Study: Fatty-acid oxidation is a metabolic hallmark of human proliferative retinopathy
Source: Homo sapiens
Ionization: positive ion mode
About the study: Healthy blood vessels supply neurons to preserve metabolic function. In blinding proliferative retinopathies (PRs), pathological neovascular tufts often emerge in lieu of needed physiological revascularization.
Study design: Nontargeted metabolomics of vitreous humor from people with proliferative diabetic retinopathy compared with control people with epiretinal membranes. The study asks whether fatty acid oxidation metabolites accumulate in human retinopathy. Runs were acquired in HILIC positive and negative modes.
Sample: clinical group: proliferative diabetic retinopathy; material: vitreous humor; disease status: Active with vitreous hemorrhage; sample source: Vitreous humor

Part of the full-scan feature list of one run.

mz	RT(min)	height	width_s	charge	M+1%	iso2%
296.115	3.85	5.9e5	9	1	10	-
302.071	3.85	3.6e5	12	-	-	-
295.118	3.85	1.3e5	10	-	-	-
206.102	3.86	1.5e5	14	-	-	-
262.092	3.86	1.4e5	16	-	-	-
198.062	3.86	1.2e5	15	-	-	-
163.060	3.86	1.1e5	20	-	-	-
123.055	3.87	1.1e6	9	-	-	-
132.065	3.87	3.4e5	10	-	-	-
90.055	3.88	6.7e5	10	-	-	-
169.097	3.88	4.0e5	10	1	9	-
584.473	3.90	1.7e5	17	1	34	-
199.108	3.92	5.7e5	12	1	10	-
162.076	3.92	2.7e5	13	-	-	-
214.085	3.92	9.2e4	7	-	-	-
241.093	3.94	3.7e5	12	1	12	-
183.051	3.94	2.2e5	16	-	-	-
224.067	3.94	9.9e4	11	-	-	-
171.088	3.96	1.9e5	14	-	-	-
134.060	3.97	2.8e5	15	-	-	-
206.139	3.97	1.8e5	10	-	-	-
126.055	3.97	1.3e5	17	-	-	-
556.442	3.97	9.3e4	36	-	-	-
124.087	3.97	1.2e6	58	-	-	-
199.083	3.97	2.2e5	14	-	-	-
168.123	3.97	2.1e5	11	-	-	-
206.066	3.97	9.4e4	6	-	-	-
341.997	3.98	3.4e5	27	-	-	-
130.086	3.99	3.0e5	13	-	-	-
185.103	3.99	1.5e5	21	-	-	-
258.054	3.99	1.2e5	10	-	-	-
213.098	4.00	4.9e5	14	1	10	-
173.078	4.01	2.7e5	12	-	-	-
185.128	4.01	1.2e5	9	-	-	-
89.060	4.02	8.2e5	12	-	-	-
133.086	4.02	3.1e5	12	-	-	-
250.093	4.02	2.1e5	9	-	-	-
129.055	4.02	1.5e5	21	-	-	-
151.168	4.04	7.0e5	9	1	7	-
526.431	4.05	1.7e5	40	1	32	-
147.065	4.05	1.3e5	16	-	-	-
245.983	4.05	1.2e5	49	-	-	-
245.070	4.08	1.7e5	4	-	-	-
152.071	4.08	1.5e5	16	-	-	-
288.950	4.09	1.3e5	27	-	-	-
209.050	4.09	1.2e5	6	-	-	-
257.955	4.10	1.1e5	34	-	-	-
202.071	4.11	2.5e5	12	-	-	-
230.102	4.11	9.5e4	13	-	-	-
86.060	4.13	6.0e5	10	-	-	-
213.052	4.13	5.0e5	12	-	-	-
340.047	4.13	2.3e5	51	-	-	-
245.070	4.13	1.8e5	5	-	-	-
446.054	4.13	1.7e5	42	-	-	-
336.053	4.13	1.5e5	42	-	-	-
444.057	4.13	1.4e5	41	-	-	-
177.043	4.13	1.3e5	36	-	-	-
448.051	4.13	1.2e5	16	-	-	-
216.159	4.13	1.1e5	19	-	-	-
285.047	4.13	1.1e5	42	-	-	-
115.050	4.14	5.1e5	8	-	-	-
349.050	4.14	1.3e5	13	-	-	-
147.076	4.15	2.0e5	9	-	-	-
245.071	4.16	1.9e5	6	-	-	-
259.092	4.17	1.0e6	12	-	-	-
121.040	4.17	3.6e5	8	-	-	-
80.948	4.17	2.4e5	18	-	-	-
628.499	4.17	1.9e5	10	1	35	-
570.458	4.17	1.9e5	37	1	37	-
245.082	4.17	1.8e5	12	-	-	-
245.083	4.18	2.3e5	13	-	-	-
139.050	4.18	5.5e5	12	-	-	-
143.056	4.18	4.2e5	11	-	-	-
133.061	4.18	2.7e5	8	-	-	-
173.067	4.18	1.8e5	30	-	-	-
209.061	4.18	1.5e5	13	-	-	-
141.066	4.18	1.1e5	13	-	-	-
145.069	4.18	1.0e5	11	-	-	-
125.035	4.19	6.9e5	13	-	-	-
338.050	4.19	3.1e5	39	-	-	-
193.061	4.19	2.1e5	12	-	-	-
210.053	4.19	1.6e5	13	-	-	-
151.050	4.19	1.5e5	13	-	-	-
206.066	4.19	1.1e5	7	-	-	-
414.300	4.20	2.6e5	10	-	-	-
223.071	4.21	5.1e5	13	1	14	-
366.066	4.21	2.3e5	2	-	-	-
614.484	4.21	1.8e5	20	-	-	-
260.096	4.21	1.2e5	14	-	-	-
181.061	4.21	1.2e5	12	-	-	-
432.311	4.21	1.1e5	9	-	-	-
210.185	4.21	9.9e4	14	-	-	-
144.065	4.22	1.5e6	6	-	-	-
227.066	4.22	8.3e5	13	-	-	-
227.212	4.22	4.9e5	13	-	-	-
167.045	4.22	3.8e5	13	-	-	-
655.315	4.22	1.0e5	5	-	-	-
399.347	4.22	9.3e4	128	-	-	-
191.045	4.23	1.3e6	13	1	8	-
270.218	4.23	3.7e5	12	1	16	-
